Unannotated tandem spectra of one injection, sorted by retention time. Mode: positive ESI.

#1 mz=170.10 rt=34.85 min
• Mz 170.0971, intensity 100
• Mz 89.0719, intensity 44
• Mz 72.0456, intensity 22
• Mz 83.0866, intensity 3
• Mz 114.9621, intensity 2

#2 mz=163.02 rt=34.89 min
• Mz 163.0188, intensity 100
• Mz 105.0340, intensity 38
• Mz 139.0190, intensity 9
• Mz 136.9506, intensity 8
• Mz 140.9530, intensity 6
• Mz 101.9659, intensity 5
• Mz 72.8912, intensity 4
• Mz 72.0662, intensity 4
• Mz 73.0764, intensity 4

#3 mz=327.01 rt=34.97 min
• Mz 98.9849, intensity 100
• Mz 174.9927, intensity 47
• Mz 251.0005, intensity 18
• Mz 212.7844, intensity 5
• Mz 170.0800, intensity 4
• Mz 183.7940, intensity 4

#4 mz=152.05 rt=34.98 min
• Mz 152.0479, intensity 100
• Mz 59.0741, intensity 22
• Mz 58.0662, intensity 15
• Mz 134.0613, intensity 1
• Mz 112.1129, intensity 1

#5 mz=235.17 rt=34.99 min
• Mz 235.1702, intensity 100
• Mz 128.9539, intensity 12
• Mz 144.9937, intensity 8
• Mz 179.1075, intensity 4
• Mz 88.0229, intensity 3
• Mz 164.0930, intensity 2
• Mz 120.9392, intensity 2
• Mz 57.0712, intensity 2
• Mz 55.0371, intensity 1

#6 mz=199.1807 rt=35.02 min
• Mz 74.0974, intensity 100
• Mz 199.1817, intensity 74
• Mz 111.1175, intensity 40
• Mz 69.0710, intensity 37
• Mz 100.0765, intensity 35
• Mz 175.9865, intensity 18
• Mz 157.9747, intensity 6
• Mz 72.0452, intensity 4
• Mz 95.0614, intensity 4

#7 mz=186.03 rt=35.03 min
• Mz 181.0294, intensity 100
• Mz 163.0188, intensity 83
• Mz 88.0226, intensity 28

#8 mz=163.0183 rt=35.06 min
• Mz 163.0189, intensity 100
• Mz 105.0344, intensity 41
• Mz 139.0191, intensity 6
• Mz 121.0084, intensity 5
• Mz 72.0461, intensity 5
• Mz 70.0322, intensity 4
• Mz 58.9250, intensity 4

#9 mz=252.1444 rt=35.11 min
• Mz 252.1449, intensity 100
• Mz 98.9850, intensity 41
• Mz 104.1077, intensity 38
• Mz 132.1024, intensity 5
• Mz 82.0585, intensity 2

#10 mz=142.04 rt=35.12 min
• Mz 119.0196, intensity 100
• Mz 137.0298, intensity 16
• Mz 83.0866, intensity 9
• Mz 124.9377, intensity 8
• Mz 77.0572, intensity 6
• Mz 99.0548, intensity 6
• Mz 96.0821, intensity 6

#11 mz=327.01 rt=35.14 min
• Mz 98.9850, intensity 100
• Mz 174.9929, intensity 52
• Mz 251.0009, intensity 21

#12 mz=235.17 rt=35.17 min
• Mz 235.1701, intensity 100
• Mz 128.9541, intensity 18
• Mz 144.9934, intensity 10
• Mz 179.1075, intensity 4
• Mz 69.9622, intensity 2
• Mz 69.9916, intensity 2
• Mz 82.9194, intensity 2

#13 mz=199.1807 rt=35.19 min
• Mz 74.0974, intensity 100
• Mz 199.1817, intensity 67
• Mz 111.1176, intensity 30
• Mz 100.0766, intensity 29
• Mz 69.0710, intensity 27
• Mz 175.9850, intensity 17
• Mz 154.1342, intensity 5
• Mz 95.0613, intensity 4

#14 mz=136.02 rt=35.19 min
• Mz 136.0221, intensity 100
• Mz 108.6445, intensity 3
• Mz 58.7825, intensity 3
• Mz 53.4113, intensity 3
• Mz 60.4430, intensity 2
• Mz 50.2422, intensity 2
• Mz 54.5097, intensity 2

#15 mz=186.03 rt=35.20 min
• Mz 181.0292, intensity 100
• Mz 163.0187, intensity 98
• Mz 88.0224, intensity 40

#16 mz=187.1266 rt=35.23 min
• Mz 88.0224, intensity 100
• Mz 187.1271, intensity 85
• Mz 181.0292, intensity 31
• Mz 163.0187, intensity 29
• Mz 83.0865, intensity 17
• Mz 130.9389, intensity 10
• Mz 182.0326, intensity 9

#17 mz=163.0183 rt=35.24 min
• Mz 163.0187, intensity 100
• Mz 105.0343, intensity 42
• Mz 121.0084, intensity 7
• Mz 139.0185, intensity 6
• Mz 109.0896, intensity 5
• Mz 109.1370, intensity 5
• Mz 97.9451, intensity 5

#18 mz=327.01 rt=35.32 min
• Mz 98.9850, intensity 100
• Mz 174.9929, intensity 56
• Mz 251.0013, intensity 21

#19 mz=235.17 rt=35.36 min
• Mz 235.1700, intensity 100
• Mz 128.9540, intensity 12
• Mz 144.9936, intensity 10
• Mz 179.1070, intensity 4
• Mz 125.0563, intensity 2
• Mz 182.8641, intensity 2
• Mz 212.8355, intensity 2
• Mz 161.0719, intensity 2
• Mz 75.8922, intensity 2
• Mz 151.9072, intensity 2
• Mz 138.8538, intensity 2

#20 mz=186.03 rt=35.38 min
• Mz 163.0187, intensity 100
• Mz 181.0293, intensity 93
• Mz 88.0224, intensity 43
• Mz 139.0193, intensity 4

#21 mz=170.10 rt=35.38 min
• Mz 170.0970, intensity 100
• Mz 89.0719, intensity 55
• Mz 72.0454, intensity 21
• Mz 83.0864, intensity 2

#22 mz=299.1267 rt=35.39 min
• Mz 187.0016, intensity 100
• Mz 130.9393, intensity 46
• Mz 243.0655, intensity 12
• Mz 153.0134, intensity 9
• Mz 212.8294, intensity 7
• Mz 140.9480, intensity 6
• Mz 188.0036, intensity 6
• Mz 269.8443, intensity 6
• Mz 289.0806, intensity 6
• Mz 114.9622, intensity 6
• Mz 57.0709, intensity 5

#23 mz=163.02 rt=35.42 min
• Mz 163.0188, intensity 100
• Mz 105.0342, intensity 31
• Mz 139.0184, intensity 7
• Mz 142.0276, intensity 5
• Mz 78.8859, intensity 4

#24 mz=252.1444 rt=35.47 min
• Mz 252.1449, intensity 100
• Mz 98.9849, intensity 38
• Mz 104.1079, intensity 36
• Mz 59.0501, intensity 3

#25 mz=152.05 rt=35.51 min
• Mz 152.0479, intensity 100
• Mz 59.0741, intensity 22
• Mz 58.0662, intensity 13
• Mz 134.0608, intensity 1

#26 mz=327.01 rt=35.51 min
• Mz 98.9850, intensity 100
• Mz 174.9929, intensity 37
• Mz 251.0005, intensity 17

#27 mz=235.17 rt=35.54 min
• Mz 235.1701, intensity 100
• Mz 128.9543, intensity 13
• Mz 144.9937, intensity 5
• Mz 179.1078, intensity 4
• Mz 118.0637, intensity 2

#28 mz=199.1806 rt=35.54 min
• Mz 74.0974, intensity 100
• Mz 199.1816, intensity 76
• Mz 111.1176, intensity 38
• Mz 69.0710, intensity 32
• Mz 100.0765, intensity 29
• Mz 175.9856, intensity 7
• Mz 154.1348, intensity 5

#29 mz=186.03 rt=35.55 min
• Mz 181.0294, intensity 100
• Mz 163.0187, intensity 98
• Mz 88.0225, intensity 34
• Mz 83.0863, intensity 4

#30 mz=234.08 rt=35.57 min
• Mz 234.0771, intensity 100
• Mz 144.9935, intensity 85
• Mz 128.9539, intensity 23
• Mz 112.0743, intensity 7
• Mz 88.0227, intensity 6
• Mz 116.0904, intensity 5

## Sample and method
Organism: Caulobacter_sp
MS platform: Q Exactive
Preparation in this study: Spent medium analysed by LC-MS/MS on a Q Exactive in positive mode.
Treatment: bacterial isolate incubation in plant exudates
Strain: URHA0033
Material: spent medium
Method: Q Exactive, positive mode, LC-MS/MS
Study: Avena isolates exudates uptake
